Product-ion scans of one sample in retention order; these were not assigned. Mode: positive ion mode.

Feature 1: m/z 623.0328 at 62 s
623.033 100
540.006 96
477.989 38
558.017 32
393.971 22
455.985 21
475.992 19
413.976 14
415.970 12
541.010 11
331.954 11
351.960 8
289.943 8
457.985 6
478.985 5
353.952 5
290.927 4
373.960 4

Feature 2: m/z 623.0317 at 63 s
623.033 100
540.006 98
477.990 38
558.017 34
475.992 22
455.986 20
393.971 18
413.976 15
331.951 12
541.009 12
415.971 12
351.959 8
289.941 6
457.985 6
333.947 5
478.987 5
373.962 4
287.945 4

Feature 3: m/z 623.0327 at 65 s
540.006 100
623.032 100
477.989 38
558.016 33
393.969 23
475.993 22
455.986 16
413.975 13
415.971 13
541.008 12
331.952 10
351.958 7
478.989 5
457.982 5
287.947 5
329.958 5
559.019 5
289.942 5

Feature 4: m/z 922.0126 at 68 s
922.010 100
301.133 10
677.951 8
303.193 5
302.144 5
646.912 4

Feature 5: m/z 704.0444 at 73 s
644.011 100
645.013 16
622.027 7
413.070 7
677.981 6
602.008 6
482.033 6
415.918 5

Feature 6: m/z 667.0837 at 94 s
622.031 100
623.030 13
539.998 11
624.048 5
393.974 5
558.025 4
503.124 3
225.107 3
261.034 3
147.073 2
390.973 2
221.015 2
602.018 2
429.178 2
650.961 2
359.012 2
364.960 2

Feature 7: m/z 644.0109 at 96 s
644.011 100
602.047 13
335.134 7
300.039 7
356.993 7
206.991 6
539.989 6
476.168 6
429.755 5
209.079 5
403.074 5

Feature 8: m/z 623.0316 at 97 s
623.033 100
540.006 97
477.989 40
558.017 34
475.994 23
393.970 21
455.987 19
413.975 14
415.971 14
331.953 12
541.009 12
351.959 9
289.941 7
457.983 6
353.953 5
395.965 5
478.984 5
269.935 4

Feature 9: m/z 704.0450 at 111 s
644.013 100
645.010 15
602.030 11
646.014 8
582.038 6
409.882 6
309.996 5
600.008 5
290.897 4
589.750 4
622.057 4

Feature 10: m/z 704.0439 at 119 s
644.013 100
645.008 27
602.020 15
646.008 9
622.035 7
336.898 6
147.003 6
290.921 6
306.954 6
219.027 6
455.992 5
432.043 5
225.046 5
169.049 5

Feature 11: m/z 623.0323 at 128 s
623.032 100
540.006 97
477.988 37
558.017 27
393.969 22
475.993 21
455.986 19
415.971 14
413.977 13
541.009 11
331.952 10
351.960 8
289.942 7
457.980 7
373.966 4
269.935 4
329.955 4
478.987 4

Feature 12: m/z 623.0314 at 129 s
623.032 100
540.006 98
477.989 36
558.017 33
393.969 22
475.992 21
455.986 19
415.970 13
413.975 12
541.007 10
331.952 10
351.959 8
289.942 7
353.954 5
457.984 5
287.946 5
559.018 4
478.988 4

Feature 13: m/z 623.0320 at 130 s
623.033 100
540.006 96
477.990 41
558.017 32
455.985 22
475.996 22
393.970 20
541.010 14
415.972 14
413.976 13
331.953 11
289.941 8
351.959 7
457.983 6
478.985 5
373.965 4
290.927 4
287.945 4

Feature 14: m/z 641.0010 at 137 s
602.023 100
405.376 43
515.014 42
412.045 42
327.191 39
339.960 39
312.936 35
603.036 35
447.832 33
538.273 33
334.967 33
351.902 33
237.020 32

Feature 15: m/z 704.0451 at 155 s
644.011 100
645.028 14
602.030 10
289.918 7
360.121 7
485.150 7
540.022 6
290.998 5
562.003 5
580.204 5
586.721 5
490.007 5
497.986 5
330.850 5

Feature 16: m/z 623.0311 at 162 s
623.033 100
540.006 98
477.988 38
558.015 34
475.994 23
455.988 20
393.969 19
415.972 15
413.976 13
541.008 11
331.953 10
289.941 8
351.959 7
457.982 6
353.956 5
291.936 5
395.965 5
290.925 5

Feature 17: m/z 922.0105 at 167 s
922.013 100
644.016 12
659.932 5
299.036 5
622.030 5
452.984 4
172.028 4
319.070 4
650.555 4
583.586 4
830.061 4
301.135 3

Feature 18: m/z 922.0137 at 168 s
922.009 100
653.078 6
281.020 6
167.030 6
309.129 5
329.245 5
700.997 5
133.065 5
305.242 5
400.970 5
481.163 4
677.967 4
572.983 4
305.127 4

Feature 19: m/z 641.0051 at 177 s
602.023 100
343.119 23
338.207 17
315.104 16
357.241 15
378.028 15
380.978 15
317.142 14
322.983 13
340.076 13
418.930 13
446.843 13

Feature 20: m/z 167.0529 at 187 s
133.011 100
151.021 86
120.080 58
103.055 39
105.043 32
124.084 31
152.023 26
140.067 26
110.101 22
126.921 20
165.134 17
105.065 16
156.997 16

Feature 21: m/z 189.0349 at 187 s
169.032 100
167.053 27
170.032 24
151.024 20
133.007 11
142.157 10
105.066 7
148.088 7
136.953 6
149.039 6
134.059 5
150.044 5

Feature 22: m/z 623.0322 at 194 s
540.006 100
623.033 93
477.990 39
558.016 33
475.992 25
393.970 22
455.986 21
413.975 12
415.972 12
541.009 11
331.952 11
351.957 7
457.983 7
289.942 6
353.955 5
269.935 4
373.963 4
329.960 4

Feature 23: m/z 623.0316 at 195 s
540.006 100
623.032 98
477.989 37
558.016 36
475.994 22
393.969 22
455.987 20
413.977 15
415.972 14
541.007 11
331.953 11
351.958 9
457.981 7
289.941 6
287.945 5
291.938 5
329.956 4
353.954 4

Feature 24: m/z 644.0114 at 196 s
644.010 100
602.028 17
263.955 7
306.904 7
242.966 7
102.966 7
118.996 6
359.050 6
399.174 6
385.171 6
456.003 6
304.968 6
192.017 6
211.023 6

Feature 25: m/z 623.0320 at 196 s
540.006 100
623.031 95
477.989 36
558.016 31
475.993 21
393.969 20
455.986 19
415.972 14
413.976 13
331.952 12
541.009 11
351.960 9
457.983 7
289.943 5
269.935 5
478.989 4
559.019 4
290.925 4

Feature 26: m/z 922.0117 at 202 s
922.014 100
644.008 8
324.944 7
267.108 6
270.996 6
465.946 6
695.115 6
645.000 6
176.996 6
447.460 6
679.798 5
625.145 5
718.873 5

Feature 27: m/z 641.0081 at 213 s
602.023 100
420.783 34
603.015 33
567.258 30
321.005 28
247.130 27
455.988 26
173.993 25
436.787 24
437.334 23
546.712 23
267.010 22
268.055 22
389.969 22

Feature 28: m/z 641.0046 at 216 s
559.023 100
602.020 91
153.022 76
297.067 74
501.252 62
603.016 61
477.984 57
232.826 56
594.351 55
143.116 53
237.113 48
539.156 47
312.167 45

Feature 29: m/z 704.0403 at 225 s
644.009 100
645.016 15
225.098 10
404.972 9
357.126 7
400.070 6
347.026 6
205.988 6
513.172 6
685.966 6
311.121 5
207.055 5
285.098 5
643.905 5
447.198 5
409.919 5
450.873 5
363.251 5

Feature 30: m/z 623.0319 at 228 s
623.031 100
540.005 97
477.989 39
558.017 34
455.987 22
393.970 22
475.992 22
415.972 17
413.975 13
331.952 12
541.006 11
351.958 10
289.940 8
457.981 7
353.954 6
478.984 6
333.947 5
287.946 4

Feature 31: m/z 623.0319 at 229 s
540.006 100
623.032 99
477.988 37
558.016 32
475.992 22
393.970 20
455.988 18
413.977 14
541.007 12
415.971 12
331.951 10
351.959 8
289.942 6
287.946 6
457.982 6
478.991 5
395.963 5
353.955 5

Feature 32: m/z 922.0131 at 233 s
922.010 100
677.975 8
622.033 7
789.996 7
279.059 6
287.046 6
275.102 6
318.996 6
424.987 6
752.287 5
822.433 5
609.676 5

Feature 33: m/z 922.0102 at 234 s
922.002 100
643.998 12
599.168 7
241.145 7
218.914 6
893.066 6
200.125 6
418.164 6
300.112 5
555.151 5

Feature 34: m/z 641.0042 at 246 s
602.020 100
185.057 21
125.132 20
190.131 19
448.982 18
407.097 17
399.005 17
603.020 16
548.974 16
314.200 15
399.956 15
421.031 15

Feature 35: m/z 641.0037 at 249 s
602.022 100
131.112 33
527.986 29
418.922 27
535.994 27
365.106 26
358.920 24
258.861 24
338.961 24
392.016 23
137.000 22
151.013 22

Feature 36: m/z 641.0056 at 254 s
641.010 100
602.024 70
460.903 56
158.999 54
603.022 53
463.088 50
257.006 47
597.994 45
413.154 42
540.005 42
617.996 41
289.132 41
528.245 40
536.976 40
126.087 38
380.081 38
415.150 38

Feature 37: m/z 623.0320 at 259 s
540.005 100
623.031 85
477.988 37
558.016 32
475.992 23
393.970 23
455.985 18
415.972 13
413.976 13
331.952 11
541.008 11
351.960 9
457.983 8
289.940 7
333.949 6
395.968 5
290.927 5
353.954 5

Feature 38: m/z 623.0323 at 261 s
540.007 100
623.032 98
477.988 41
558.017 36
475.993 24
393.969 21
455.986 20
413.975 14
415.972 14
331.953 14
541.006 11
351.959 9
289.941 8
457.984 6
333.947 6
353.954 5
395.964 5
290.923 4

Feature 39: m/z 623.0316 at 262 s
623.032 100
540.006 92
477.988 41
558.017 31
475.992 20
393.970 20
455.987 19
415.972 14
413.976 13
331.953 13
541.009 13
289.942 8
351.957 7
457.984 6
478.988 5
269.934 5
329.956 4
395.965 4

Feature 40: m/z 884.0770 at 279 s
263.054 100
264.054 30
644.014 26
265.052 8
266.050 7
221.039 7
176.044 7
267.189 7
126.031 7
264.999 6
825.220 6
263.092 6
685.159 6
345.059 6
549.081 6
222.939 6
265.142 6
553.113 5

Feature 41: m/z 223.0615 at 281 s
207.032 100
190.997 54
209.009 36
210.008 29
169.032 22
120.079 18
208.029 16
211.007 15
170.027 14
109.062 13
133.956 12
215.992 11
187.035 11
95.047 10
204.094 10
128.986 10
214.987 10
137.008 9

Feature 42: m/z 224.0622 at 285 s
149.017 100
207.034 82
190.993 65
209.010 64
169.035 57
144.117 50
184.033 46
143.114 39
146.031 38
171.013 38
200.999 35
177.042 32
210.115 32
179.057 32

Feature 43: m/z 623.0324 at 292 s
540.005 100
623.032 94
477.988 35
558.016 33
455.987 20
393.969 20
475.992 19
415.970 16
413.974 16
331.951 13
541.010 12
351.960 8
353.952 7
289.943 6
125.988 6
457.981 6
291.939 5
373.963 4

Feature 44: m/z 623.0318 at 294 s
540.006 100
623.032 93
477.988 37
558.016 33
475.994 25
393.970 23
455.986 20
415.972 16
413.976 15
541.007 12
331.952 11
351.957 11
457.980 8
289.943 8
329.958 6
353.954 5
478.991 5
559.017 5

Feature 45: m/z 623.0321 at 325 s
540.005 100
623.032 94
477.990 40
558.015 36
475.993 26
393.969 26
455.987 21
415.972 17
331.953 17
413.977 15
541.008 11
351.961 11
289.941 8
457.984 7
333.950 6
290.928 5
478.986 5
125.988 5

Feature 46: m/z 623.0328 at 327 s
540.005 100
623.032 85
477.988 36
558.017 34
393.969 23
475.992 23
455.986 20
331.953 16
413.977 15
415.971 13
541.010 11
351.959 10
289.942 7
457.983 7
291.937 6
269.934 5
125.989 5
353.955 5

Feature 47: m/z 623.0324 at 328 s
540.006 100
623.032 89
477.988 42
558.015 33
393.970 24
475.992 22
455.987 20
413.977 16
415.971 14
541.007 11
331.952 11
289.942 8
351.956 7
457.982 6
353.951 5
329.956 5
478.991 5
125.989 5

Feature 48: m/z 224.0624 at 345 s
207.032 100
191.000 55
160.917 47
170.999 46
132.957 45
200.970 44
149.016 44
177.144 41
207.071 40
219.019 38
149.050 38

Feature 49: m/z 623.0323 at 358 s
540.005 100
623.030 84
477.989 39
558.018 35
475.992 29
393.969 27
455.987 21
415.970 15
413.975 14
351.959 11
331.954 10
289.942 10
541.008 10
457.986 7
269.935 7
287.947 6
478.991 6
333.950 5

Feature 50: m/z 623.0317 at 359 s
540.005 100
623.033 81
477.989 42
558.017 31
475.992 26
393.970 23
455.986 21
415.973 15
413.976 13
331.952 11
541.006 11
351.958 10
289.941 8
291.936 6
457.983 6
353.953 5
269.935 5
287.946 5

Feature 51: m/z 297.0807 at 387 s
283.028 100
266.998 49
225.041 36
284.029 22
281.050 20
265.017 16
267.995 13
285.025 11
226.041 8
282.049 7
266.019 6
227.023 5
268.998 5
248.983 5
247.011 4
223.025 3
207.032 3
250.989 1

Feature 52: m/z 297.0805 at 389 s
283.029 100
266.998 46
225.042 46
281.053 23
284.029 23
285.019 17
268.000 13
226.039 9
103.076 7
177.013 7
206.106 7
266.962 7
257.254 6
171.012 6
227.025 6
231.199 6
229.004 5
107.062 5

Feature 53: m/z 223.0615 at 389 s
207.031 100
209.009 84
190.996 60
132.957 54
208.035 47
133.097 40
171.002 34
169.040 33
197.100 31

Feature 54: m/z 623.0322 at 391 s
540.006 100
623.032 96
477.989 48
558.016 35
475.993 29
393.968 27
455.988 22
415.972 16
413.978 16
331.956 16
541.011 13
351.958 11
457.981 9
311.946 7
329.960 7
353.955 7
287.944 6
395.968 6

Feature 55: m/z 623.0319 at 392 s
540.006 100
623.031 83
477.988 40
558.015 33
393.970 25
475.994 25
455.986 23
413.976 17
415.971 17
331.952 17
351.957 13
541.006 12
289.941 11
457.980 6
287.945 6
329.958 6
395.964 5
291.938 5

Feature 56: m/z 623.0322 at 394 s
540.005 100
623.033 87
477.988 37
558.016 37
475.993 26
393.971 25
455.986 22
415.972 16
413.974 13
331.952 11
351.959 9
541.008 9
289.942 6
269.934 6
290.929 6
353.956 5
457.980 5
559.023 4

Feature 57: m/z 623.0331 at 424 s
540.005 100
623.031 92
477.989 39
558.015 32
475.993 25
393.969 23
413.975 22
415.973 18
455.986 18
541.008 13
331.956 12
351.958 11
395.965 9
457.979 8
287.944 6
289.944 6
478.992 5
290.927 5

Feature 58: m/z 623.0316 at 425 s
540.005 100
623.032 83
477.989 36
558.018 31
475.993 25
393.970 24
455.986 17
413.974 17
331.952 16
541.007 14
415.970 13
289.941 11
351.957 10
457.982 8
291.938 7
352.941 7
287.947 6
478.987 6

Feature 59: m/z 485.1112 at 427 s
485.110 100
301.060 12
225.043 11
227.039 10
223.058 7
299.060 7
226.045 5
300.061 5
302.054 4
224.062 3
228.040 3
303.053 2
283.049 2
357.064 2
287.005 2
281.054 2
229.039 2
358.072 1

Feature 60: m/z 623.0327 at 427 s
540.005 100
623.033 87
477.989 37
558.016 34
475.994 20
455.987 19
393.970 17
413.976 16
331.951 14
415.970 13
541.007 12
289.943 10
457.980 7
478.983 7
351.958 7
373.963 6
353.954 6
352.943 5

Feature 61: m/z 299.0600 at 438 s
299.060 100
283.028 72
266.998 57
225.041 28
284.030 24
281.048 17
285.024 15
265.017 14
267.998 13
282.049 8
227.021 6
268.991 6
248.988 5
226.043 4
229.000 3
266.018 3
247.010 3
248.012 2

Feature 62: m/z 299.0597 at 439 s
299.059 100
283.030 71
266.998 58
284.026 27
225.041 22
285.023 18
268.000 17
281.048 17
265.017 16
282.052 15
227.030 10
248.987 10
207.035 9
268.988 7
95.084 6
230.003 6
279.839 6
229.020 5

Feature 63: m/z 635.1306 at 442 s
635.131 100
633.452 21
299.063 16
226.045 12
300.064 11
358.067 9
301.051 8
355.067 8
287.009 7
227.040 6
184.072 5
223.060 5
285.021 5
480.130 5
119.085 5
109.063 5
302.063 5
296.189 5

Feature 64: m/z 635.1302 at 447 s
635.128 100
301.059 12
299.061 8
355.063 7
300.060 7
225.042 7
358.068 7
617.110 5
357.070 5
224.064 4
282.049 4
175.033 4
221.228 4
286.008 4
356.064 4
191.191 4
375.072 4
168.060 3

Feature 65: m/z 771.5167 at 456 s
195.001 100
184.070 30
577.515 11
196.000 8
197.004 6
737.407 6
185.077 5
589.513 4
176.993 4
216.985 4
115.110 4
489.263 3
97.098 3
653.005 3
189.166 3
249.199 3
578.516 3
217.042 3

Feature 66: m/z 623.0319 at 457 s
540.004 100
623.032 71
477.988 43
558.015 29
393.968 23
475.991 23
455.987 19
415.971 13
413.976 12
331.951 12
541.005 10
351.958 10
289.942 8
395.966 7
287.945 6
457.980 6
291.939 5
333.948 4

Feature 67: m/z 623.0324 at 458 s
540.006 100
623.034 89
477.990 42
558.016 39
393.972 25
455.985 22
475.994 20
415.974 17
413.977 14
541.008 12
331.952 11
289.942 9
287.944 7
457.985 7
351.960 7
125.989 7
395.963 5
559.019 5

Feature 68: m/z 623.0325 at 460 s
540.006 100
623.032 89
477.989 47
558.017 38
475.993 28
393.970 26
331.952 21
455.987 21
415.972 20
541.013 14
413.977 14
289.942 12
351.958 10
457.984 8
353.953 7
373.962 7
287.949 6
311.945 6

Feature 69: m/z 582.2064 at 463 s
299.060 100
300.059 34
167.053 32
355.068 28
344.976 26
285.006 26
225.041 23
223.062 21
301.055 21
239.093 15
359.029 15
356.068 14
346.972 14
281.047 12
168.055 9
303.021 9
357.063 9
417.036 9

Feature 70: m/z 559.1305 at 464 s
559.130 100
357.067 14
301.058 12
225.042 11
223.061 10
227.038 9
299.060 8
285.009 7
287.006 7
224.061 7
226.042 6
302.057 6
358.067 6
300.062 5
356.070 5
355.071 4
286.009 3
305.016 3

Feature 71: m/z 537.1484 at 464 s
225.041 100
285.009 96
299.059 86
355.068 84
223.061 63
303.018 33
286.007 22
356.068 18
300.060 18
357.065 18
167.053 15
304.018 15
224.062 13
266.994 13
373.079 13
226.042 13
287.007 11
281.049 11

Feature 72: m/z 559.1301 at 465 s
559.130 100
301.058 24
357.069 23
225.044 19
300.061 16
223.062 15
287.005 12
228.042 9
226.041 9
224.063 8
358.072 8
299.061 7
285.010 7
227.042 7
229.017 6
356.070 6
269.004 5
359.060 5

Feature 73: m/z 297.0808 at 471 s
283.028 100
266.998 55
225.040 38
284.028 25
281.049 21
265.018 16
285.024 15
267.998 12
248.986 9
227.021 7
282.050 6
268.994 6
226.042 6
247.010 4
266.016 4
229.000 3
207.029 3
223.026 2

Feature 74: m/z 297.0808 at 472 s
283.028 100
266.999 55
225.038 53
284.028 30
281.049 28
265.021 19
267.994 16
268.990 15
227.019 10
285.025 8
282.050 8
248.986 8
226.047 7
227.044 7
145.075 6
228.020 5
135.054 4
245.028 4

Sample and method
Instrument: maXis
Run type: blank
Method: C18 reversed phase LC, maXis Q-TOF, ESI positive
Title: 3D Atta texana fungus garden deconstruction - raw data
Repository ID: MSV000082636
